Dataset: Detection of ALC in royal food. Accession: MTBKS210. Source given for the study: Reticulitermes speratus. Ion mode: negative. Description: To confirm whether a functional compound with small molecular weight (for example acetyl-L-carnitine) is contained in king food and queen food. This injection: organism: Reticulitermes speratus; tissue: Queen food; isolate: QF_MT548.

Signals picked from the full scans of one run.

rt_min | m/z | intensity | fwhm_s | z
0.19 | 283.1558 | 1.0e5 | 8 | -
0.19 | 155.1433 | 1.0e5 | 8 | -
0.19 | 274.9771 | 1.0e5 | 7 | -
0.19 | 339.1458 | 1.0e5 | 10 | -
0.19 | 300.9027 | 9.7e4 | 7 | -
0.19 | 215.1288 | 9.6e4 | 10 | -
0.19 | 186.9730 | 9.4e4 | 12 | -
0.19 | 565.2671 | 9.2e4 | 8 | -
0.19 | 269.1403 | 9.0e4 | 10 | -
0.19 | 329.1249 | 9.0e4 | 8 | -
0.19 | 131.0340 | 8.9e4 | 13 | -
0.19 | 166.9237 | 8.9e4 | 7 | -
0.19 | 168.9483 | 8.8e4 | 8 | -
0.19 | 128.9585 | 8.5e4 | 12 | -
0.19 | 228.1606 | 8.2e4 | 10 | -
0.19 | 438.9190 | 8.0e4 | 10 | -
0.19 | 196.9433 | 8.0e4 | 10 | -
0.19 | 344.1215 | 7.8e4 | 7 | -
0.19 | 127.0754 | 7.8e4 | 12 | -
0.19 | 294.9543 | 7.7e4 | 12 | -
0.19 | 306.9444 | 7.7e4 | 12 | -
0.19 | 177.0378 | 7.6e4 | 8 | -
0.19 | 211.0910 | 7.2e4 | 8 | -
0.19 | 211.0922 | 7.1e4 | 8 | -
0.19 | 119.0339 | 7.0e4 | 8 | -
0.19 | 420.8462 | 7.0e4 | 15 | -
0.19 | 368.9513 | 6.9e4 | 8 | -
0.19 | 245.0282 | 6.9e4 | 7 | -
0.19 | 255.0094 | 6.8e4 | 10 | -
0.19 | 162.8383 | 6.7e4 | 15 | -
0.19 | 374.2457 | 6.6e4 | 10 | -
0.19 | 223.1341 | 6.6e4 | 8 | -
0.19 | 210.1133 | 6.5e4 | 8 | -
0.19 | 208.9341 | 6.4e4 | 12 | -
0.19 | 359.1726 | 6.3e4 | 10 | -
0.19 | 371.1722 | 5.9e4 | 10 | -
0.19 | 199.0973 | 5.8e4 | 10 | -
0.19 | 322.8939 | 5.8e4 | 10 | -
0.19 | 285.0988 | 5.7e4 | 10 | -
0.19 | 115.0025 | 5.7e4 | 15 | -
0.19 | 362.9421 | 5.6e4 | 10 | -
0.19 | 203.0045 | 5.3e4 | 13 | -
0.19 | 296.9416 | 4.9e4 | 10 | -
0.19 | 149.0028 | 4.4e4 | 17 | -
0.19 | 159.1019 | 3.8e4 | 12 | -
0.19 | 307.1562 | 3.8e4 | 12 | -
0.19 | 241.1087 | 3.4e4 | 12 | -
0.22 | 204.9931 | 1.4e6 | 13 | 1
0.22 | 455.1033 | 9.8e5 | 10 | 1
0.22 | 242.9437 | 5.1e5 | 13 | -
0.22 | 176.9979 | 4.0e5 | 13 | -
0.22 | 420.2517 | 2.8e5 | 12 | 1
0.22 | 394.8917 | 2.4e5 | 8 | -
0.22 | 324.9248 | 1.8e5 | 12 | -
0.22 | 360.8795 | 1.2e5 | 10 | -
0.22 | 392.9123 | 1.1e5 | 8 | -
0.22 | 311.1509 | 1.1e5 | 10 | -
0.22 | 129.0547 | 1.1e5 | 12 | -
0.22 | 591.0789 | 9.5e4 | 8 | -
0.22 | 262.9902 | 9.4e4 | 10 | -
0.22 | 295.0054 | 9.1e4 | 12 | -
0.22 | 462.8802 | 8.8e4 | 10 | -
0.22 | 185.0813 | 8.5e4 | 10 | -
0.22 | 421.1884 | 8.2e4 | 12 | -
0.22 | 369.0513 | 7.8e4 | 12 | -
0.22 | 228.9663 | 7.5e4 | 10 | -
0.22 | 241.1447 | 7.4e4 | 10 | -
0.22 | 437.0386 | 7.3e4 | 10 | -
0.22 | 311.9023 | 7.2e4 | 10 | -
0.22 | 165.0186 | 6.5e4 | 15 | -
0.22 | 369.2405 | 6.2e4 | 12 | -
0.22 | 582.8838 | 6.1e4 | 8 | -
0.22 | 300.9637 | 6.0e4 | 10 | -
0.22 | 199.1336 | 5.9e4 | 12 | -
0.22 | 101.0232 | 5.5e4 | 13 | -
0.22 | 183.1020 | 5.4e4 | 10 | -
0.22 | 249.0328 | 5.1e4 | 12 | -
0.22 | 299.1508 | 4.4e4 | 10 | -
0.22 | 313.1667 | 4.3e4 | 13 | -
0.22 | 180.9168 | 4.0e4 | 8 | -
0.22 | 173.1178 | 3.5e4 | 15 | -
0.22 | 133.0496 | 3.5e4 | 12 | -
0.22 | 200.9525 | 3.4e4 | 13 | -
0.25 | 188.9486 | 3.2e5 | 12 | -
0.25 | 133.0133 | 2.7e5 | 15 | -
0.25 | 370.8695 | 2.2e5 | 12 | -
0.25 | 326.9041 | 1.7e5 | 12 | -
0.25 | 447.1357 | 1.5e5 | 8 | -
0.25 | 256.9373 | 1.3e5 | 12 | -
0.25 | 146.9603 | 1.2e5 | 17 | -
0.25 | 273.0237 | 1.2e5 | 13 | -
0.25 | 147.0290 | 7.7e4 | 13 | -
0.25 | 317.0498 | 7.7e4 | 12 | -
0.25 | 232.9756 | 7.1e4 | 8 | -
0.25 | 175.9588 | 6.5e4 | 17 | -
0.25 | 250.1454 | 5.7e4 | 17 | -
0.25 | 246.9407 | 5.6e4 | 13 | -
0.27 | 222.9847 | 1.0e6 | 10 | 1
0.27 | 221.9883 | 2.8e5 | 8 | -
0.27 | 148.9835 | 1.8e5 | 17 | -
0.27 | 258.9164 | 1.6e5 | 12 | -
0.27 | 385.0240 | 1.1e5 | 8 | -
0.27 | 144.9585 | 1.0e5 | 17 | -
0.27 | 196.9851 | 9.7e4 | 17 | -
0.27 | 233.9470 | 5.3e4 | 22 | -
0.27 | 388.8755 | 4.9e4 | 5 | -
0.30 | 441.0353 | 7.1e4 | 7 | -
0.30 | 209.0053 | 5.5e4 | 7 | -
0.30 | 350.9246 | 4.3e4 | 8 | -
0.30 | 318.9078 | 4.2e4 | 7 | -
0.33 | 102.9476 | 1.6e5 | 8 | -
0.33 | 334.8807 | 4.6e4 | 24 | -
0.33 | 205.0298 | 1.9e4 | 17 | -
0.33 | 322.8873 | 1.5e4 | 29 | -
0.33 | 257.9552 | 1.4e4 | 10 | -
0.36 | 379.8783 | 4.6e4 | 14 | -
0.36 | 396.8679 | 1.1e4 | 14 | -
0.36 | 333.8673 | 9.4e3 | 12 | -
0.39 | 103.9190 | 6.0e4 | 31 | -
0.39 | 310.8651 | 2.7e4 | 15 | -
0.39 | 232.9391 | 2.2e4 | 20 | -
0.39 | 207.9673 | 1.4e4 | 12 | -
0.41 | 192.9284 | 6.8e4 | 22 | -
0.41 | 337.8601 | 2.6e4 | 19 | -
0.41 | 292.8697 | 1.3e4 | 15 | -
0.41 | 102.9324 | 1.2e4 | 22 | -
0.44 | 553.7245 | 1.3e4 | 14 | -
0.44 | 233.9358 | 1.1e4 | 22 | -
0.44 | 278.8539 | 9.8e3 | 22 | -
0.44 | 180.0296 | 9.5e3 | 31 | -
0.44 | 162.8927 | 8.4e3 | 31 | -
0.44 | 143.9511 | 8.2e3 | 20 | -
0.47 | 126.9506 | 1.4e4 | 10 | -
0.47 | 556.7216 | 1.2e4 | 19 | -
0.47 | 197.0605 | 1.1e4 | 15 | -
0.47 | 181.0137 | 1.0e4 | 15 | -
0.47 | 229.9163 | 8.9e3 | 12 | -
0.47 | 100.9324 | 8.0e3 | 10 | -
0.50 | 484.8059 | 1.3e4 | 14 | -
0.50 | 440.8293 | 1.1e4 | 10 | -
0.50 | 318.7988 | 1.1e4 | 10 | -
0.50 | 198.9396 | 8.6e3 | 15 | -
0.53 | 372.9486 | 1.1e4 | 14 | -
0.53 | 398.8336 | 9.8e3 | 15 | -
0.53 | 264.9239 | 9.3e3 | 12 | -
0.56 | 136.8620 | 2.4e4 | 10 | -
0.56 | 337.9174 | 8.9e3 | 14 | -
0.56 | 326.9092 | 8.8e3 | 12 | -
0.56 | 343.8711 | 8.7e3 | 15 | -
0.56 | 125.8980 | 8.6e3 | 14 | -
0.58 | 203.8860 | 1.1e4 | 20 | -
0.58 | 320.8650 | 9.4e3 | 20 | -
0.61 | 566.8124 | 1.4e4 | 29 | -
0.61 | 339.8702 | 1.1e4 | 25 | -
0.61 | 346.8649 | 9.7e3 | 15 | -
0.64 | 319.9066 | 1.3e4 | 8 | -
0.64 | 117.9275 | 9.2e3 | 19 | -
0.64 | 127.9701 | 8.6e3 | 12 | -
0.67 | 205.0301 | 2.0e4 | 22 | -
0.67 | 455.7877 | 1.1e4 | 20 | -
0.67 | 155.8962 | 1.1e4 | 20 | -
0.67 | 205.9230 | 9.8e3 | 25 | -
0.67 | 295.8933 | 9.2e3 | 22 | -
0.67 | 304.9557 | 8.4e3 | 8 | -
0.67 | 275.8804 | 7.2e3 | 17 | -
0.70 | 136.8620 | 1.8e4 | 14 | -
0.70 | 422.8971 | 1.1e4 | 17 | -
0.70 | 521.7751 | 1.0e4 | 31 | -
0.70 | 241.8992 | 1.0e4 | 12 | -
0.70 | 152.9037 | 9.8e3 | 17 | -
0.70 | 349.9041 | 9.3e3 | 19 | -
0.73 | 157.9305 | 1.2e4 | 10 | -
0.73 | 309.9219 | 1.1e4 | 29 | -
0.73 | 179.0707 | 1.1e4 | 15 | -
0.73 | 153.0548 | 7.7e3 | 15 | -
0.75 | 227.1290 | 1.1e4 | 8 | -
0.75 | 193.9515 | 9.7e3 | 27 | -
0.75 | 566.7728 | 9.6e3 | 19 | -
0.75 | 146.0239 | 9.5e3 | 12 | -
0.75 | 127.0753 | 7.9e3 | 14 | -
0.75 | 421.8376 | 7.2e3 | 14 | -
0.75 | 182.0088 | 7.0e3 | 14 | -
0.75 | 189.0765 | 6.7e3 | 12 | -
0.78 | 380.9978 | 1.7e4 | 29 | -
0.78 | 360.9093 | 8.9e3 | 10 | -
0.81 | 212.9990 | 1.1e4 | 15 | -
0.81 | 125.8980 | 1.1e4 | 7 | -
0.84 | 241.8828 | 8.2e3 | 14 | -
0.84 | 264.9239 | 8.0e3 | 14 | -
0.87 | 206.9671 | 2.4e4 | 14 | -
0.92 | 174.9554 | 5.0e5 | 37 | -
